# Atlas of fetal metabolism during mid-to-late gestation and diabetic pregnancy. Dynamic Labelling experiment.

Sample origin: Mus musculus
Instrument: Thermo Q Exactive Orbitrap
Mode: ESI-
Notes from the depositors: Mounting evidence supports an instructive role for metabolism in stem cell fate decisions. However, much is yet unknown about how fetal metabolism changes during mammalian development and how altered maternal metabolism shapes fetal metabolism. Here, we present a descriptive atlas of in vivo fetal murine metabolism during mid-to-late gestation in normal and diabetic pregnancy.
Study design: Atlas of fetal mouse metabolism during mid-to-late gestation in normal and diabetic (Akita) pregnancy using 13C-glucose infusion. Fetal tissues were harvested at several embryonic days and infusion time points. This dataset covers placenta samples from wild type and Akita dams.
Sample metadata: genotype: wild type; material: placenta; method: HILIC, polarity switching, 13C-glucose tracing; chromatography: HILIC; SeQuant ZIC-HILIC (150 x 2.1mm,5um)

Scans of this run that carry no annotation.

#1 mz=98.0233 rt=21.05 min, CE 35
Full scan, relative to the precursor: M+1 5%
dominant, >60%:
98.0234
trace, <5%:
52.9302,70.0230,70.0284

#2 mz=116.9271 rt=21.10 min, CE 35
dominant, >60%:
116.9271
minor, 5-25%:
99.9244
trace, <5%:
60.9917,73.0280,90.0084

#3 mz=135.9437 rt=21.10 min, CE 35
dominant, >60%:
109.9406,135.9436
minor, 5-25%:
94.0396,95.0236,96.0314,106.0396,109.0391
trace, <5%:
60.9645,65.0131,65.9970,67.0287,81.0442,108.0437,118.0394

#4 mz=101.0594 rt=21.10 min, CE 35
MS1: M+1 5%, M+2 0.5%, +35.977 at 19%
dominant, >60%:
101.0594
minor, 5-25%:
56.9943
trace, <5%:
60.9916,76.0793

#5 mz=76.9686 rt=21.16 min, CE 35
dominant, >60%:
76.9686
trace, <5%:
58.9705,59.9659,59.9839

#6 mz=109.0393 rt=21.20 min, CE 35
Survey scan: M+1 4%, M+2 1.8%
dominant, >60%:
68.0128
minor, 5-25%:
65.9971,71.1309,83.0488,95.4198

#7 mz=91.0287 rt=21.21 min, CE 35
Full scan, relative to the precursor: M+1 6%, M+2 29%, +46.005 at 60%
dominant, >60%:
91.0288
major, 25-60%:
74.9894
minor, 5-25%:
64.0178,75.9607
trace, <5%:
50.0022,87.9458

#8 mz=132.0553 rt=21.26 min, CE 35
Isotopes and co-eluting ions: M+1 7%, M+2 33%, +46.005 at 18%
dominant, >60%:
65.0131,91.0287,106.0395
major, 25-60%:
67.0288,115.0023,115.9186
minor, 5-25%:
68.0322,88.9784

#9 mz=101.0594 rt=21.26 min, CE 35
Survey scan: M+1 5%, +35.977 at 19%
dominant, >60%:
56.6764,63.8838,74.4783,83.6275,87.3862,91.5442

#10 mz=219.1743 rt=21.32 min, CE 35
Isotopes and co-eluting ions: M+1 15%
dominant, >60%:
219.1745
trace, <5%:
143.1721,159.8381

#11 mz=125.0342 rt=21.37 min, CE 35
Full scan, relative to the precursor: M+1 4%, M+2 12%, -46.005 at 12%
dominant, >60%:
125.0342
major, 25-60%:
67.0287
minor, 5-25%:
65.9969,68.0124,94.9793,97.0398

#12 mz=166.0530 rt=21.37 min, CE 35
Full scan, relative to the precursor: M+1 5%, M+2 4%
dominant, >60%:
166.0530
major, 25-60%:
79.9559
trace, <5%:
80.9637

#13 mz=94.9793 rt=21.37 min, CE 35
dominant, >60%:
76.9686
major, 25-60%:
94.9793
trace, <5%:
58.9705

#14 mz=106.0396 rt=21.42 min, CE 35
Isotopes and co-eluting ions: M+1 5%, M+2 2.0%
dominant, >60%:
106.0396
minor, 5-25%:
64.0179,65.0131
trace, <5%:
63.9621,65.9972,79.0288

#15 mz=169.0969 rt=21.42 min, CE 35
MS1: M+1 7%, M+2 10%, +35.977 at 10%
dominant, >60%:
169.0971
minor, 5-25%:
71.0123,125.0958
trace, <5%:
99.9764

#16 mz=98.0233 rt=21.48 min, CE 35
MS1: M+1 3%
dominant, >60%:
98.0233
trace, <5%:
56.3672,64.1106,70.0284,76.7862

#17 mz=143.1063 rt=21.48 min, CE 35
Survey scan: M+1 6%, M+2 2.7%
dominant, >60%:
143.1062
minor, 5-25%:
73.0279,78.9986,99.0438,116.0233
trace, <5%:
105.0227

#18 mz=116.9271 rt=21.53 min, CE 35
dominant, >60%:
116.9271
minor, 5-25%:
99.9244
trace, <5%:
60.9916,73.0280,90.0083,99.0078

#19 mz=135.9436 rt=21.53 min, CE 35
dominant, >60%:
109.9406,135.9437
minor, 5-25%:
95.0238,96.0315,106.0394,109.0397,118.0397
trace, <5%:
65.0131,66.0084,67.0287,81.0443,91.0290,108.0432,109.0459

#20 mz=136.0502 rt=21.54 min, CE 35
dominant, >60%:
109.9406
major, 25-60%:
136.0501
minor, 5-25%:
65.0131,95.0235,96.0314,106.0394,109.0393,118.0398
trace, <5%:
65.9972,67.0286,77.0131,93.9310,94.0398,108.0550

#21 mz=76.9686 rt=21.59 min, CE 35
dominant, >60%:
76.9686
trace, <5%:
58.9706,59.9659,59.9839

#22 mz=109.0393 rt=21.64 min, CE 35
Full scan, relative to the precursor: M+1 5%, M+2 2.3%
dominant, >60%:
68.0127
minor, 5-25%:
67.0285,83.0491,91.9328

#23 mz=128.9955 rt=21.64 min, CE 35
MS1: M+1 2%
dominant, >60%:
58.9925,68.9943,128.9955
minor, 5-25%:
85.0281,85.0646
trace, <5%:
59.0126,91.8983,116.9451,126.9874

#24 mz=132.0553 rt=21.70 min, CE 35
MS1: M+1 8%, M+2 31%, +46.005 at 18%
dominant, >60%:
91.0286,106.0395
major, 25-60%:
65.0133,67.0288,82.0394,92.0317,105.0445,115.9191
minor, 5-25%:
92.0243

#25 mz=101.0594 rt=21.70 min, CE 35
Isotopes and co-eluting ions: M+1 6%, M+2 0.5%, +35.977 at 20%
dominant, >60%:
56.2071,66.4373,73.1282,88.0752

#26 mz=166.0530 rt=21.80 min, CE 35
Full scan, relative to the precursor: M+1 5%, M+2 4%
dominant, >60%:
166.0530
major, 25-60%:
79.9559
trace, <5%:
80.9636

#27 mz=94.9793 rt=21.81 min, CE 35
dominant, >60%:
76.9686
major, 25-60%:
94.9793
trace, <5%:
58.9705

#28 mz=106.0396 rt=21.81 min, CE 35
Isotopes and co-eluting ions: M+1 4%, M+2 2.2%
dominant, >60%:
106.0396
minor, 5-25%:
64.0178,65.0131
trace, <5%:
66.9381,79.0286

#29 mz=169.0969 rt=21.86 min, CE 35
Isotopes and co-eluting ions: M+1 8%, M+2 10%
dominant, >60%:
169.0971
minor, 5-25%:
71.0123,125.0961
trace, <5%:
68.0126,82.0280,110.1365,150.9692,152.1889,161.0548

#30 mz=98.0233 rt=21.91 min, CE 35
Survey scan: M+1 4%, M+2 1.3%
dominant, >60%:
98.0234
trace, <5%:
70.0286,74.0044,77.0306,80.0606,89.1083

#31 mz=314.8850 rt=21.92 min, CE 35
dominant, >60%:
296.8741,314.8840
minor, 5-25%:
274.8927
trace, <5%:
90.9016,140.9389,174.8633

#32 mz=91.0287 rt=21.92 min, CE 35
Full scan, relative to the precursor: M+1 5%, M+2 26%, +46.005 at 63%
dominant, >60%:
91.0287
major, 25-60%:
74.9893
minor, 5-25%:
75.9608
trace, <5%:
64.0179,65.0131

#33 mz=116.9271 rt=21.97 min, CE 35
dominant, >60%:
116.9271
minor, 5-25%:
73.0281,99.9244
trace, <5%:
60.9915,90.0084

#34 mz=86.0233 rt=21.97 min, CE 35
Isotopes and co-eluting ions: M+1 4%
dominant, >60%:
86.0233
minor, 5-25%:
51.1747,52.4063,60.3254,67.3577,69.6073

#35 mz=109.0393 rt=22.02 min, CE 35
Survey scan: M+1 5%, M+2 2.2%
dominant, >60%:
68.0127
minor, 5-25%:
59.6046,65.8411,65.9972,69.4925,83.0489,97.1382

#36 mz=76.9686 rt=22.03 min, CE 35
dominant, >60%:
76.9686
trace, <5%:
58.9705,59.9658,59.9839

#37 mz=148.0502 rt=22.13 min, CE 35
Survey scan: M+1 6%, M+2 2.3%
dominant, >60%:
106.0395
major, 25-60%:
65.0129,107.0231,122.0342
minor, 5-25%:
64.9794,92.0238,97.0472,106.1117

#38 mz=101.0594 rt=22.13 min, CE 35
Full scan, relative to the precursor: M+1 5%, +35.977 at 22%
dominant, >60%:
55.6156,65.3702,72.5107,73.3715,75.0856,98.8934

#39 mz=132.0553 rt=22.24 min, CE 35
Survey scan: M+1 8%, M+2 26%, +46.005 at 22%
dominant, >60%:
65.0131,91.0287,106.0397
major, 25-60%:
82.0397,115.9190
minor, 5-25%:
79.9621

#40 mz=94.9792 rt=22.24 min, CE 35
dominant, >60%:
76.9686
major, 25-60%:
94.9793
trace, <5%:
58.9705

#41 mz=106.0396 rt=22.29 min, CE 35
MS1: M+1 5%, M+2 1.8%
dominant, >60%:
106.0397
minor, 5-25%:
64.0179,65.0131
trace, <5%:
65.9971,79.0287

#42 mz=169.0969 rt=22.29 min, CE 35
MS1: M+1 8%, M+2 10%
dominant, >60%:
169.0971
minor, 5-25%:
71.0124,125.0958
trace, <5%:
63.8958,123.0911,135.1021,137.8789,140.0696,142.0396,150.9694

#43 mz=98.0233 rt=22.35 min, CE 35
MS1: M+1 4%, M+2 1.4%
dominant, >60%:
98.0233
trace, <5%:
68.0128,70.0284,80.0128

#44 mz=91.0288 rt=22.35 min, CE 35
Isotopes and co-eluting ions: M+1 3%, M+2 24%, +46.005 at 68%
dominant, >60%:
91.0287
major, 25-60%:
74.9894
trace, <5%:
50.0022,64.0178,65.0131,75.9608,83.9711

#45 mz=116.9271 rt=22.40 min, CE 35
dominant, >60%:
116.9271
minor, 5-25%:
73.0281,99.9244
trace, <5%:
60.9916,90.0083

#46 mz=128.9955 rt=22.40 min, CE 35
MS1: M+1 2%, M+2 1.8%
dominant, >60%:
58.9925,128.9955
major, 25-60%:
68.9943
minor, 5-25%:
85.0282
trace, <5%:
57.0331,114.8953

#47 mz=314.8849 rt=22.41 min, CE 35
dominant, >60%:
296.8740,314.8836
minor, 5-25%:
274.8923
trace, <5%:
96.1239

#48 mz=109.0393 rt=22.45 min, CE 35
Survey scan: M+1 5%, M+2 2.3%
dominant, >60%:
68.0128
minor, 5-25%:
61.8986,65.9971,67.0285,83.0488

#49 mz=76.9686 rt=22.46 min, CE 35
dominant, >60%:
76.9686
trace, <5%:
58.9705,59.9658,59.9839

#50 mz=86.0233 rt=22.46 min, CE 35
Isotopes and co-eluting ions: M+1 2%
dominant, >60%:
86.0234
minor, 5-25%:
55.3847,58.1314,60.8004,65.0887,67.6390

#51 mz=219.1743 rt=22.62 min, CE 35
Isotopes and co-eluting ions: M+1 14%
dominant, >60%:
219.1744
trace, <5%:
56.1949,64.6269,66.4690,86.1892,99.7007,115.4866,128.7644,136.6454,157.4550,199.6879,208.3708

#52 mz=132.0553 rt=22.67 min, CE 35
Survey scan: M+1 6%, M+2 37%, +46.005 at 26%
dominant, >60%:
65.0131,91.0288,106.0396
major, 25-60%:
81.0442,82.0399,92.0324,93.0256,105.0443,115.9192
minor, 5-25%:
115.0016

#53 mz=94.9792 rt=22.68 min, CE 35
dominant, >60%:
76.9686
major, 25-60%:
94.9793
trace, <5%:
58.9705

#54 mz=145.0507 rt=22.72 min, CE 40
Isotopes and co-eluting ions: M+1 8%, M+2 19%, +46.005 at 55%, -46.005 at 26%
dominant, >60%:
65.0129,105.0442
major, 25-60%:
65.9213,69.9622,70.0901,76.0779,82.0395,120.0191

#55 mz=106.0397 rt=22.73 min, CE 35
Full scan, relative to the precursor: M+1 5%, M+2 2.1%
dominant, >60%:
106.0396
minor, 5-25%:
64.0179,65.0131
trace, <5%:
65.9968,79.0288,95.9722

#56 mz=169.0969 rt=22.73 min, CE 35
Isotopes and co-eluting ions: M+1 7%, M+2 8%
dominant, >60%:
169.0970
minor, 5-25%:
71.0124,125.0960
trace, <5%:
60.0076,68.0127,75.8880,122.9841,142.0398,150.9695

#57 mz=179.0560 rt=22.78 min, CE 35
dominant, >60%:
56.9943,82.0395,90.9221,108.9326,156.9192,161.0452,179.0565
major, 25-60%:
97.9380

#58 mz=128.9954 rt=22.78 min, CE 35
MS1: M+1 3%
dominant, >60%:
65.0131
major, 25-60%:
89.0130
minor, 5-25%:
58.0283,64.9137,78.9917,103.0289,104.9629

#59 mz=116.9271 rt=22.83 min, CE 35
dominant, >60%:
116.9271
minor, 5-25%:
73.0281,99.9244
trace, <5%:
60.9916,90.0083

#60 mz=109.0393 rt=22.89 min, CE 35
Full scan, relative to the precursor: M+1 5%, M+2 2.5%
dominant, >60%:
68.0128
minor, 5-25%:
67.0290,83.0486,85.3291
trace, <5%:
80.3181
